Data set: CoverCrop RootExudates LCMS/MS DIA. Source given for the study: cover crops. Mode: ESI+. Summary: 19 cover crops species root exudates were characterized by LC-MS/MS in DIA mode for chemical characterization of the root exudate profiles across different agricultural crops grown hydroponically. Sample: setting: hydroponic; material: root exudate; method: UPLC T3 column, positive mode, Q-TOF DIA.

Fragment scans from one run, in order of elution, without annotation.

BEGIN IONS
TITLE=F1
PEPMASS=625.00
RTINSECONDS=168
112.112 52
114.092 14
120.080 13
130.030 17
143.075 15
144.080 27
145.075 13
148.040 14
172.040 30
172.087 28
173.094 17
174.056 38
177.098 21
186.055 100
187.059 13
232.061 89
261.131 49
307.105 18
END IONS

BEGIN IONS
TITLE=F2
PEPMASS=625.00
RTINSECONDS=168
112.112 36
114.092 10
130.030 17
143.075 11
144.080 21
148.040 13
172.040 29
172.087 17
174.055 37
177.098 15
186.055 100
187.059 14
200.035 10
204.030 10
232.061 92
233.065 13
261.131 40
307.104 17
END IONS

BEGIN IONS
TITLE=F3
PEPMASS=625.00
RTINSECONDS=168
112.112 38
120.080 10
130.029 17
143.075 11
144.080 22
148.041 13
172.040 29
172.086 10
174.055 36
177.098 15
186.055 100
187.060 13
200.035 11
232.061 92
233.064 12
261.131 42
275.110 11
307.104 17
END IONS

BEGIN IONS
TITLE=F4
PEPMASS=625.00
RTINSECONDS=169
112.112 54
115.054 14
120.080 13
130.030 18
143.075 17
144.080 32
148.040 13
172.040 29
174.055 38
177.098 21
186.055 100
187.060 13
232.061 95
233.064 13
261.131 68
273.095 14
275.110 15
307.104 18
END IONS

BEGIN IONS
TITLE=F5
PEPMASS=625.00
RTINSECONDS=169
91.055 15
112.112 83
114.092 16
115.055 19
120.080 18
143.075 25
144.081 49
160.072 15
172.040 25
174.056 31
177.098 31
186.055 77
215.114 14
232.061 78
261.132 100
262.135 16
273.095 18
307.105 16
END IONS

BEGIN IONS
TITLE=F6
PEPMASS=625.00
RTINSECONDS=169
91.054 14
100.112 11
112.112 70
114.092 14
115.054 17
120.080 16
127.053 11
136.073 13
143.075 23
144.080 42
160.073 13
174.056 13
177.098 27
186.056 31
232.061 33
261.131 100
262.135 14
273.095 12
END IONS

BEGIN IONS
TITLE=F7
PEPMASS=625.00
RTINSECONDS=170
91.055 13
95.061 9
100.113 12
112.112 62
114.092 12
115.054 15
120.080 13
128.054 9
143.075 20
144.080 38
160.073 12
177.098 23
186.057 12
215.114 10
217.098 9
232.062 13
261.131 100
262.136 15
END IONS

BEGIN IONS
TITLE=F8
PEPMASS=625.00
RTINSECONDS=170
91.055 10
95.061 7
100.113 10
112.112 50
114.092 10
115.054 14
120.080 12
127.054 9
128.053 8
143.075 18
144.080 35
160.073 11
177.098 18
214.144 7
215.113 7
217.096 7
261.131 100
262.135 14
END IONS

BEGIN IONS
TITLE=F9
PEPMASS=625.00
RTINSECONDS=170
83.086 7
91.054 8
100.112 10
112.112 48
114.092 9
115.054 14
117.063 9
120.080 11
127.054 9
143.075 19
144.080 38
160.072 9
177.098 18
214.144 6
215.113 7
217.097 9
261.131 100
262.135 13
END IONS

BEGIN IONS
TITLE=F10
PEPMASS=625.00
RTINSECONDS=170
91.055 9
100.112 10
112.112 50
114.092 11
115.054 20
117.063 13
120.080 12
127.054 14
128.056 15
130.063 8
143.074 29
144.081 58
160.072 9
177.098 19
214.143 8
217.097 13
261.131 100
262.136 13
END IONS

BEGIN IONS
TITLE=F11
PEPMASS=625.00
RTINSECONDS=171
77.039 13
91.055 13
100.112 12
112.112 64
114.092 17
115.054 37
117.064 21
120.080 17
127.054 22
128.054 24
143.074 50
144.081 100
160.073 15
177.098 25
214.144 12
217.098 20
261.131 92
262.136 14
END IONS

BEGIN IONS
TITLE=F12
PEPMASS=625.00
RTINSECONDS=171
77.039 12
91.055 14
112.113 58
114.092 18
115.054 36
117.064 21
120.080 19
125.071 11
127.054 23
128.055 27
143.075 51
144.081 100
145.084 11
160.072 13
177.098 27
215.114 12
217.098 20
261.132 49
END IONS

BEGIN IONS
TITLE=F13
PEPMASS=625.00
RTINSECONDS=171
91.054 15
95.060 14
112.112 69
114.092 24
115.055 36
117.064 22
120.080 25
125.071 16
127.054 23
128.054 21
143.075 51
144.081 100
160.073 18
177.098 31
215.113 14
217.097 19
226.145 17
261.131 26
END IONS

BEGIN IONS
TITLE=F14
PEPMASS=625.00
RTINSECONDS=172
91.055 20
95.060 24
112.113 100
114.092 37
115.054 34
120.081 44
125.071 30
127.054 21
133.062 18
136.077 18
143.076 57
144.081 89
160.073 29
177.098 51
215.113 21
217.097 18
225.161 27
226.146 32
END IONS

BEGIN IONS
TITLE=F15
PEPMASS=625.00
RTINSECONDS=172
81.045 23
91.055 16
95.060 32
112.112 100
114.092 34
115.054 19
120.081 59
125.071 44
130.063 19
133.063 19
138.057 19
143.080 42
144.080 32
160.073 27
177.098 50
215.114 20
225.161 45
226.145 48
END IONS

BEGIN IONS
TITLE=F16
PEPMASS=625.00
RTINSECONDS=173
81.045 19
95.060 30
112.112 100
114.092 38
120.081 51
125.071 39
133.063 20
136.077 16
138.056 19
143.081 35
144.080 19
145.063 19
160.073 26
177.098 46
215.113 18
225.160 38
226.145 49
281.150 19
END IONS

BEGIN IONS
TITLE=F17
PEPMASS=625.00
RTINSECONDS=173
95.060 23
110.066 15
112.112 100
114.092 44
120.081 40
125.071 29
133.063 18
136.077 15
138.055 15
143.081 23
145.062 14
160.073 25
177.098 46
204.982 17
215.113 19
225.160 27
226.145 46
281.148 23
END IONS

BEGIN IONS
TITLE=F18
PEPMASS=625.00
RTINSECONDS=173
95.060 19
100.113 15
112.112 100
114.092 50
120.080 32
125.070 21
133.063 19
136.077 18
138.056 17
143.080 16
145.062 15
160.073 26
177.098 44
204.981 25
215.113 17
225.160 17
226.145 38
281.147 28
END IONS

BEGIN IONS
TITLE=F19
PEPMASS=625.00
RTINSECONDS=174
95.060 18
100.113 15
112.112 100
114.092 43
120.081 27
125.071 18
133.062 16
136.077 16
143.079 16
145.061 16
160.073 24
177.098 46
204.981 33
215.113 17
226.144 26
281.148 25
357.286 16
393.247 17
END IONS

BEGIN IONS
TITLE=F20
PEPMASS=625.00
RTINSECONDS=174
95.060 16
100.113 16
112.112 100
114.092 39
120.080 25
122.096 18
133.063 17
136.077 17
145.062 16
158.095 17
160.072 23
177.098 49
204.981 36
215.113 18
226.145 16
281.150 20
357.286 21
393.247 20
END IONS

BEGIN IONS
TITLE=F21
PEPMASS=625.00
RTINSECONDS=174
91.054 14
95.060 17
112.112 100
114.092 33
115.054 14
120.080 24
122.097 18
125.071 15
133.062 19
136.076 17
158.096 22
160.072 25
177.098 46
204.981 36
215.114 17
357.286 18
387.225 15
393.247 20
END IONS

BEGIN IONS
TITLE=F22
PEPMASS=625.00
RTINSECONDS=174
95.060 16
112.112 100
114.092 30
115.054 17
120.081 25
122.097 16
133.062 20
136.078 16
145.061 16
152.070 17
158.096 25
160.073 25
177.098 50
204.981 31
215.114 20
273.095 18
305.126 15
393.246 24
END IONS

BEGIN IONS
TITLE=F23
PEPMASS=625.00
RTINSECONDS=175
96.046 18
112.112 100
114.091 31
115.054 18
120.080 25
125.071 16
130.029 16
133.063 19
136.076 16
145.061 19
152.070 16
158.095 25
160.073 26
177.098 50
204.982 21
215.113 19
273.095 19
393.247 26
END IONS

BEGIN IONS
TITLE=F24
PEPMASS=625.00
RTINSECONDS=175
96.045 19
112.112 100
114.092 32
115.054 18
120.080 27
125.071 18
130.029 22
133.063 22
136.077 19
145.062 18
152.071 21
158.096 27
160.073 27
172.040 21
177.098 55
215.115 20
273.096 21
393.247 26
END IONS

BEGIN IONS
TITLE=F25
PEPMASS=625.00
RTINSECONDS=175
112.112 100
114.092 34
120.080 30
125.070 20
130.030 34
133.063 20
145.062 22
152.071 26
158.095 33
160.073 30
172.040 30
175.118 19
177.098 56
215.114 20
231.120 24
232.062 22
305.126 21
393.247 28
END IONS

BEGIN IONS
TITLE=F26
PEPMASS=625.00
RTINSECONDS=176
102.035 20
112.112 100
114.092 34
120.080 27
125.071 21
130.030 37
133.063 22
152.071 27
158.096 31
160.072 27
172.040 30
174.056 21
177.098 51
215.113 19
231.120 23
232.061 20
305.126 23
393.247 26
END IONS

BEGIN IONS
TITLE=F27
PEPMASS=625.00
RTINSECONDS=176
112.112 100
114.092 34
120.081 29
125.070 24
130.030 31
130.064 18
133.063 21
152.071 27
158.096 29
160.073 29
172.040 26
174.057 20
177.098 52
200.072 20
215.114 18
231.121 19
305.127 27
393.246 29
END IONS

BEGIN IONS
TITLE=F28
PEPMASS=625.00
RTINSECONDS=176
95.060 18
112.112 100
114.092 38
120.045 20
120.081 29
125.070 20
130.029 18
133.064 23
136.077 19
145.062 20
152.072 26
158.095 22
160.073 27
177.098 48
200.073 27
215.113 22
305.125 31
393.246 32
END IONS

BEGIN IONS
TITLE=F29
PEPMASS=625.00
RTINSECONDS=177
91.055 20
112.112 100
114.092 41
120.045 23
120.080 30
128.068 18
130.064 21
133.063 27
136.077 21
138.056 19
145.063 22
152.071 28
160.073 28
177.098 48
200.072 28
215.113 20
305.125 35
393.246 34
END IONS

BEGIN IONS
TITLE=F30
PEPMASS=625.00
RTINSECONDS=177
91.054 19
95.060 18
112.112 100
114.092 42
120.045 19
120.080 32
130.065 21
133.063 28
136.077 19
145.061 20
152.071 30
160.073 28
177.098 50
200.071 31
215.114 19
246.077 21
305.125 39
393.248 35
END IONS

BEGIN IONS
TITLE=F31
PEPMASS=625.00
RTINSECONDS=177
91.054 18
95.060 19
112.112 100
114.092 40
120.080 29
130.063 24
133.064 26
136.077 18
138.056 18
145.062 19
152.071 28
160.073 27
177.098 52
200.071 33
215.113 19
246.078 23
305.125 43
393.246 30
END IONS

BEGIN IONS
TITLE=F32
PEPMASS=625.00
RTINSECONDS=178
112.113 100
114.092 41
120.080 28
130.064 18
133.064 24
136.077 20
145.062 20
148.040 21
152.071 25
160.040 18
160.073 28
177.098 50
200.071 49
215.113 20
246.079 32
305.126 61
387.224 20
393.246 31
END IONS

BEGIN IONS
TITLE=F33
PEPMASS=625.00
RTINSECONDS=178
112.112 100
114.092 39
120.080 31
133.063 19
136.077 18
145.062 18
148.040 33
152.070 20
160.040 22
160.072 26
174.056 26
177.098 47
200.071 71
215.115 19
245.093 23
246.078 46
305.125 95
393.247 26
END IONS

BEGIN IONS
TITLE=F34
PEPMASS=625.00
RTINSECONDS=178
112.112 75
114.092 28
120.081 22
138.056 16
148.040 34
160.040 24
160.072 21
174.056 23
177.098 37
182.062 19
200.071 76
218.082 18
245.093 25
246.078 51
305.125 100
306.129 18
387.223 14
393.246 19
END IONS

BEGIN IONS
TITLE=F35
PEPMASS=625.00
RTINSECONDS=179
112.112 83
114.092 38
120.080 21
138.056 20
148.040 37
152.070 15
160.040 22
160.072 21
174.056 26
177.098 38
200.071 77
218.082 17
245.093 25
246.078 51
281.147 16
305.125 100
306.128 19
393.247 20
END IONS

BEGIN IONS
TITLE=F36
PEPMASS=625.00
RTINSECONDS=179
112.113 100
114.092 57
120.081 25
133.063 17
138.056 27
148.040 28
152.071 16
160.040 19
160.073 25
174.056 21
177.098 44
200.072 61
245.093 21
246.078 44
281.148 27
305.125 85
387.223 17
393.247 23
END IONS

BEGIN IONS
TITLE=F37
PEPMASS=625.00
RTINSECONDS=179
95.060 16
112.112 100
114.092 55
120.080 23
128.069 16
133.063 18
136.077 19
138.056 27
160.073 23
177.098 45
200.071 35
215.115 17
246.077 22
281.148 28
305.126 46
319.137 18
387.223 16
393.246 24
END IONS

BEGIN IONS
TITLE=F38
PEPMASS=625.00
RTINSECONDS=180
91.054 14
95.060 15
112.112 100
114.092 47
120.081 22
128.068 16
133.062 16
135.082 16
136.076 20
138.056 24
145.061 16
160.073 26
177.098 41
215.113 17
281.148 19
305.127 21
319.137 15
393.247 22
END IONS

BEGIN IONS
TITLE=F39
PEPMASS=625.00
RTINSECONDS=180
91.055 16
95.060 17
107.051 15
112.112 100
114.092 38
120.080 22
128.069 15
133.062 18
136.076 22
138.057 22
145.062 16
152.071 16
160.073 27
177.098 44
215.112 16
319.137 19
387.224 15
393.246 21
END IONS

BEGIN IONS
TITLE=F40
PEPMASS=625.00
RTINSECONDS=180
91.055 17
107.050 15
112.112 100
114.092 35
120.080 23
133.062 19
135.081 15
136.076 21
138.056 18
145.061 15
152.071 15
160.072 27
177.098 47
215.113 15
315.203 18
319.137 22
387.225 15
393.246 22
END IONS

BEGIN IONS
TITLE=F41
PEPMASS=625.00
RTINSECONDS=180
91.055 17
95.060 16
107.051 15
112.112 100
114.092 32
120.081 22
133.062 20
135.080 16
136.077 20
138.056 19
145.063 16
152.071 17
160.072 27
177.098 47
315.203 21
319.137 21
393.247 24
455.153 16
END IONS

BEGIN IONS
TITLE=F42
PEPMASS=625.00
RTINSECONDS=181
95.060 18
112.112 100
114.092 30
120.081 22
130.064 18
133.062 21
136.076 17
138.056 19
139.112 18
145.063 19
152.071 17
160.073 30
177.098 49
215.114 17
315.203 31
319.137 26
393.247 24
455.154 18
END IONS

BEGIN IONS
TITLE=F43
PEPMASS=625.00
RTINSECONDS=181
95.060 19
112.112 100
114.092 30
120.080 22
130.062 20
133.062 20
136.076 17
138.056 21
139.112 21
145.061 17
152.071 17
160.072 31
177.098 50
305.157 17
315.202 39
319.137 27
393.247 23
455.153 17
END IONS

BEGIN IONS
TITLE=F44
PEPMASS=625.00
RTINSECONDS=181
91.054 16
95.060 19
112.112 100
114.092 31
120.081 22
133.062 19
138.056 27
139.113 21
145.062 17
152.071 17
160.073 31
177.098 52
215.114 18
305.158 21
315.202 37
319.137 29
393.247 27
455.153 19
END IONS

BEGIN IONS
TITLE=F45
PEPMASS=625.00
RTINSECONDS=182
91.055 16
95.060 21
100.112 16
112.112 100
114.092 32
120.080 23
133.063 18
135.080 16
138.056 31
152.071 18
160.072 28
177.098 47
215.113 17
305.157 31
315.203 26
319.137 29
393.246 28
455.153 28
END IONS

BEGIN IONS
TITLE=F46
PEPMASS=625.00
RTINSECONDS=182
91.055 15
95.060 15
100.113 20
112.112 100
114.092 28
120.081 20
130.053 23
133.063 17
138.056 29
152.071 17
160.072 25
177.098 44
305.157 36
315.203 17
319.136 27
387.223 16
393.247 29
455.152 41
END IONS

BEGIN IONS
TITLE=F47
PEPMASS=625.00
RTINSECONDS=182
84.045 16
100.112 22
112.112 100
114.092 27
120.080 21
130.052 29
138.056 21
152.071 18
160.072 23
177.098 41
206.127 19
242.150 16
305.158 53
319.137 29
343.197 18
387.224 17
393.247 29
455.153 50
END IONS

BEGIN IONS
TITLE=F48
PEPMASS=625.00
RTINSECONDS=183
77.039 17
84.045 21
100.113 28
106.066 19
112.112 100
114.092 29
120.080 18
130.052 46
152.071 22
160.072 25
177.098 42
206.128 23
242.150 18
305.158 74
319.137 30
343.198 19
393.247 33
455.153 45
END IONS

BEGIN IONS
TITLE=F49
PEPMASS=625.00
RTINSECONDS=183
77.039 21
84.045 24
100.113 30
106.066 24
112.113 100
114.092 30
120.080 20
130.051 51
152.071 21
160.073 22
177.098 42
206.127 18
212.128 19
305.158 92
319.137 31
343.197 19
393.247 33
455.153 26
END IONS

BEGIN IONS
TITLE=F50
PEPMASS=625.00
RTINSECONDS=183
77.039 21
84.045 23
100.112 29
106.065 23
112.112 89
114.092 26
120.080 17
130.051 51
133.063 17
152.070 19
160.073 20
177.098 38
212.129 20
305.157 100
306.162 15
319.137 24
387.223 16
393.247 30
END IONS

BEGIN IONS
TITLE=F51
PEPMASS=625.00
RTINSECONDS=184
77.039 16
84.045 19
100.113 25
106.065 21
112.112 67
114.092 22
120.081 13
130.051 39
133.063 13
152.071 15
160.072 16
177.098 29
212.128 16
305.157 100
306.162 15
319.138 14
387.224 13
393.247 23
END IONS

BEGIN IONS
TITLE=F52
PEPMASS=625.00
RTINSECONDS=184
77.039 14
84.045 17
100.112 23
106.065 16
112.112 59
114.092 17
120.081 10
130.051 34
133.062 10
152.071 13
160.073 13
177.098 24
212.129 13
305.158 100
306.162 14
319.138 11
387.224 12
393.247 20
END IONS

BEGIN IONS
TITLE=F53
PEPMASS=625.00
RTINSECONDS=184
77.039 11
83.086 9
84.045 16
100.113 21
106.065 14
112.112 54
114.092 16
120.080 10
130.052 32
133.062 10
152.071 10
160.073 11
177.098 22
212.129 12
305.158 100
306.161 14
387.224 12
393.248 17
END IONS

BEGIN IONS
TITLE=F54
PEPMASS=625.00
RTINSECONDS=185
77.039 11
83.086 8
84.045 16
100.112 19
106.066 14
112.112 46
114.092 15
120.080 8
130.051 33
152.071 11
160.073 10
177.098 20
212.129 13
305.157 100
306.161 14
319.137 8
387.224 10
393.247 14
END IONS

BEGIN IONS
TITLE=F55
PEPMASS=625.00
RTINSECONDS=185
77.039 10
83.086 9
84.045 18
100.113 19
106.066 14
112.112 41
114.092 14
130.051 38
152.071 12
160.073 10
177.097 18
212.128 15
229.155 9
305.157 100
306.161 14
315.203 9
387.223 11
393.246 13
END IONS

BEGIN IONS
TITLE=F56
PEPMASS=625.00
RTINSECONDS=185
77.039 11
83.086 8
84.045 20
100.112 20
106.065 16
112.112 38
114.092 15
130.051 42
152.071 13
160.073 9
177.098 17
212.129 16
229.154 11
305.158 100
306.162 14
319.137 7
387.224 15
393.247 12
END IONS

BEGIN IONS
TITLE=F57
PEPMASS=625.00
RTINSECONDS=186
77.039 12
84.045 17
100.112 16
106.065 17
112.112 37
114.092 14
120.081 8
130.051 38
152.072 12
160.072 9
177.098 17
212.128 15
229.154 9
305.157 100
306.161 14
319.137 8
387.224 23
393.247 13
END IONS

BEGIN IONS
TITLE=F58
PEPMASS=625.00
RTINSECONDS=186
77.039 12
84.045 11
100.112 13
106.065 16
112.112 36
114.092 13
120.080 8
124.076 8
130.051 26
152.072 8
160.073 9
177.098 15
212.128 11
305.158 100
306.162 14
319.138 8
387.224 26
393.247 13
END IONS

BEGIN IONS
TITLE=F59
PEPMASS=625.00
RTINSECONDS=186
77.039 10
84.045 7
100.112 10
106.065 13
112.112 34
114.092 11
120.081 7
124.077 6
130.051 15
133.063 7
160.073 7
177.098 13
212.128 7
305.157 100
306.161 13
319.137 7
387.224 18
393.247 12
END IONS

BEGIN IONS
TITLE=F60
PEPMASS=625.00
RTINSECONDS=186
77.039 6
83.086 4
91.054 4
100.112 8
106.066 8
112.112 32
114.092 10
120.081 7
128.068 4
130.052 9
133.062 6
160.074 7
177.098 12
305.158 100
306.162 14
319.137 8
387.224 11
393.247 13
END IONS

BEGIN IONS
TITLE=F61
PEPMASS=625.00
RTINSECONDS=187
91.055 4
100.113 7
106.066 4
112.112 31
114.092 10
120.080 6
133.062 4
160.073 5
177.098 10
305.157 100
306.162 14
319.137 8
358.271 4
387.223 8
393.247 15
END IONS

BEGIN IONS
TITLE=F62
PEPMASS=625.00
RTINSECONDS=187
100.112 7
112.112 29
114.092 10
120.081 5
133.062 4
160.074 6
177.098 10
261.132 4
305.158 100
306.162 14
319.137 12
358.270 5
387.223 6
393.247 15
END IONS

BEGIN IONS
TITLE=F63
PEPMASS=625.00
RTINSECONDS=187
91.055 4
100.113 8
109.075 4
112.113 31
114.092 11
120.080 6
136.077 4
160.073 5
177.098 11
261.132 6
305.158 100
306.162 14
319.137 17
358.271 5
387.224 6
393.247 16
END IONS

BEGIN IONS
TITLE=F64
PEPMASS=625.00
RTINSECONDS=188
100.112 8
109.075 4
112.112 32
114.092 10
120.081 6
160.074 5
177.098 9
261.132 6
305.158 100
306.162 14
319.137 19
387.224 5
393.247 16
END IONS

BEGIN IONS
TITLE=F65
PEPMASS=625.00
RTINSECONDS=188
100.113 6
112.113 30
114.092 8
120.081 5
160.074 4
177.098 8
305.158 100
306.162 14
319.137 10
387.224 5
393.247 16
END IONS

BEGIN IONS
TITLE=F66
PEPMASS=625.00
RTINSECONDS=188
100.112 6
112.112 28
114.092 7
177.098 6
305.158 100
305.334 4
306.161 16
352.197 4
393.247 15
END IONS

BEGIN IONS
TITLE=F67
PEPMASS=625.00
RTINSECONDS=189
100.112 6
112.112 30
114.092 7
177.098 6
305.158 100
305.334 4
306.161 16
352.198 5
387.223 6
393.247 14
END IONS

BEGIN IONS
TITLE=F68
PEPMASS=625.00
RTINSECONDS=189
100.112 8
109.073 4
112.112 44
114.092 8
120.080 4
172.133 4
177.098 7
251.150 5
283.239 6
305.158 100
305.334 4
306.161 15
352.198 7
387.223 10
393.247 15
END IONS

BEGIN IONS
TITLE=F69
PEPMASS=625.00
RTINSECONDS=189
83.086 6
100.112 11
112.112 76
113.115 6
114.092 11
120.080 7
140.143 7
160.073 5
172.133 8
177.098 10
227.175 5
251.151 8
283.238 13
305.157 100
306.161 14
352.198 12
387.223 17
393.247 22
END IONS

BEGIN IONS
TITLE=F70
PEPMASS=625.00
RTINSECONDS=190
83.086 8
100.112 13
112.112 100
113.115 8
114.092 14
120.081 9
140.144 10
172.133 10
177.098 11
227.176 9
251.151 11
283.238 19
305.157 56
306.161 8
352.198 17
387.224 15
393.247 35
394.250 7
END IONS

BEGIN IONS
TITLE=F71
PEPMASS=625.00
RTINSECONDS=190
83.086 8
100.112 12
112.112 100
113.115 7
114.091 16
120.080 9
140.143 10
172.133 10
177.097 10
227.175 14
233.139 7
251.150 12
283.238 19
305.157 21
352.197 18
387.223 9
393.246 45
394.249 9
END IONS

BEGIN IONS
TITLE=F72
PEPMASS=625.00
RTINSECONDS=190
83.086 8
100.112 12
109.073 8
112.112 100
113.116 8
114.092 17
120.080 9
140.143 10
172.133 10
177.098 10
227.175 14
233.140 7
251.150 14
283.238 20
305.157 7
352.198 18
393.247 45
394.249 9
END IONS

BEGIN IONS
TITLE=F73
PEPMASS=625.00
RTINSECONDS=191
83.086 7
100.112 12
109.072 8
112.112 100
113.115 7
114.092 13
120.080 8
140.143 10
172.133 10
177.098 9
184.133 5
227.175 10
233.140 7
251.150 12
283.238 18
352.198 18
393.247 31
394.250 7
END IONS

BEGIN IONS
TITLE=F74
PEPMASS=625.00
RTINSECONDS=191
83.086 8
100.113 12
109.074 6
112.113 100
113.115 7
114.092 9
120.081 7
140.144 10
151.062 5
172.133 11
177.098 8
184.133 5
227.176 5
233.140 6
251.151 10
283.239 18
352.198 15
393.247 15
END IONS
